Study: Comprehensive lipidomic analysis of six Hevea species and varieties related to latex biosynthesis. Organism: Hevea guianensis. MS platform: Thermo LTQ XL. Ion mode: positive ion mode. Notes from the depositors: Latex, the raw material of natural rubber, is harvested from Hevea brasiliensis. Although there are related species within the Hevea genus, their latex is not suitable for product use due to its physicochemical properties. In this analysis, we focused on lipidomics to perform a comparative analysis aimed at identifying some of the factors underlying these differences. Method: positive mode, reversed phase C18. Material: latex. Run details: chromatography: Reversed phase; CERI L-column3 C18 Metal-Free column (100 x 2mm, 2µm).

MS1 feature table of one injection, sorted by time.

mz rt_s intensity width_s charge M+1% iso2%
742.6 1064 1.1e4 20 1 64 -
780.5 1064 8.7e3 17 - - -
562.5 1064 8.4e3 17 - - -
586.4 1075 4.2e4 15 1 36 -
549.4 1084 1.1e4 17 1 42 -
666.6 1088 2.8e4 16 1 43 -
355.3 1088 2.7e4 17 - - -
383.3 1088 1.6e4 11 1 18 -
1194.8 1090 1.3e4 8 1 52 -
607.4 1090 7.2e3 10 - - -
716.2 1093 8.4e3 125 - - -
371.1 1095 9.5e3 105 - - -
1192.8 1106 2.4e4 16 1 84 -
1220.8 1106 1.8e4 16 - - -
1194.8 1113 1.2e5 15 - - -
1222.8 1113 7.5e4 15 - - -
673.5 1117 1.6e5 20 1 45 -
695.5 1117 7.8e4 20 1 42 12
711.5 1117 3.4e4 20 1 53 -
718.6 1117 3.0e4 20 1 43 -
365.3 1117 2.1e4 20 1 29 -
1224.9 1121 2.9e5 16 1 34 7
1215.7 1121 2.0e5 16 1 82 -
1197.8 1121 1.5e5 16 1 23 -
1199.8 1121 7.5e4 16 1 91 -
291.2 1121 4.8e4 20 1 18 -
1208.8 1121 2.4e4 12 1 82 -
1221.8 1121 1.8e4 28 - - -
1195.8 1125 8.3e5 12 - - -
1222.8 1125 6.1e5 12 - - -
1194.8 1129 4.2e5 12 - - -
603.5 1138 9.5e3 49 1 34 -
687.5 1142 2.0e5 25 1 46 10
709.5 1142 6.0e4 21 1 53 12
725.5 1142 3.2e4 21 1 42 -
305.2 1142 1.9e4 21 1 20 -
732.6 1142 1.2e4 16 - - -
792.6 1146 9.8e3 17 - - -
427.3 1150 1.9e4 17 1 21 -
645.5 1150 1.2e4 17 1 36 -
807.2 1158 7.4e3 63 1 55 -
701.5 1162 1.3e5 18 1 46 13
723.5 1162 3.6e4 18 1 36 -
739.5 1162 2.0e4 18 1 44 -
697.2 1173 7.9e3 59 - - -
708.5 1177 1.7e5 14 - - -
595.2 1181 7.2e3 159 - - -
664.5 1184 3.0e6 15 1 24 4
709.5 1184 1.2e6 15 1 24 4
607.4 1184 4.1e5 15 1 38 8
1342.9 1184 3.8e5 15 1 95 -
685.4 1184 3.6e5 19 1 50 9
1371.0 1184 2.0e5 15 1 107 -
681.5 1184 1.5e5 15 1 24 -
702.4 1184 5.8e4 19 - - -
663.5 1184 4.7e4 15 1 47 -
694.5 1184 4.5e4 19 1 39 -
663.5 1184 4.4e4 11 1 50 -
663.6 1184 3.6e4 11 1 61 -
663.5 1184 3.5e4 11 1 63 -
552.3 1184 3.1e4 15 - - -
736.5 1184 2.6e4 19 - - -
663.6 1184 2.4e4 15 - - -
663.6 1184 2.3e4 15 - - -
663.6 1184 2.1e4 15 - - -
495.3 1184 2.0e4 11 - - -
663.6 1184 1.9e4 11 - - -
663.6 1184 1.8e4 11 - - -
663.6 1184 1.8e4 15 - - -
1129.9 1184 1.6e4 24 - - -
639.5 1184 1.6e4 15 - - -
663.2 1184 1.6e4 19 - - -
1106.7 1184 1.3e4 15 - - -
1146.6 1184 1.1e4 24 - - -
337.3 1184 9.1e3 19 - - -
663.1 1184 7.3e3 19 - - -
663.5 1188 5.3e6 12 1 0 14
415.0 1188 8.2e3 99 - - -
664.5 1192 1.3e6 12 1 58 10
816.7 1196 2.1e4 16 - - -
838.6 1196 2.0e4 20 - - -
654.6 1196 1.3e4 16 - - -
429.1 1204 7.3e3 83 - - -
647.5 1208 1.7e4 20 - - -
669.5 1208 1.0e4 16 - - -
664.5 1220 3.1e5 16 - - -
685.4 1220 3.1e4 20 1 44 -
605.5 1220 1.8e4 16 - - -
666.5 1220 1.3e4 20 - - -
661.5 1229 1.5e4 21 - - -
1010.5 1229 9.5e3 288 - - -
830.7 1229 9.3e3 17 - - -
615.5 1233 3.3e4 17 1 34 -
313.3 1233 1.3e4 21 - - -
852.7 1233 1.2e4 17 1 47 -
575.5 1233 1.1e4 21 1 40 -
631.5 1233 7.9e3 17 - - -
337.3 1237 1.9e4 25 - - -
641.5 1241 2.7e4 18 1 43 -
339.3 1241 1.2e4 21 - - -
